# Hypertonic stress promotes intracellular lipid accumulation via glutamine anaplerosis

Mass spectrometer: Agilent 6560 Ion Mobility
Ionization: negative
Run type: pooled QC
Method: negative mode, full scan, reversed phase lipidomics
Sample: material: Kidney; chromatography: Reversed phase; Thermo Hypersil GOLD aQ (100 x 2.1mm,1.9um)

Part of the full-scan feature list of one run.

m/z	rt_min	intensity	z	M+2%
381.008	29.35	8.9e3	-	-
264.991	29.35	8.0e3	-	-
451.005	29.37	1.0e4	-	-
459.015	29.49	8.9e3	-	-
387.011	29.54	9.7e3	-	-
274.992	29.54	8.6e3	-	-
243.160	29.57	1.9e4	1	-
379.008	29.57	9.7e3	-	-
296.999	29.58	9.5e3	-	-
305.002	29.58	8.8e3	-	-
435.013	29.62	1.1e4	-	-
533.023	29.62	1.0e4	1	-
495.011	29.63	9.3e3	-	-
207.139	29.68	8.4e3	-	-
274.996	29.82	7.9e3	-	-
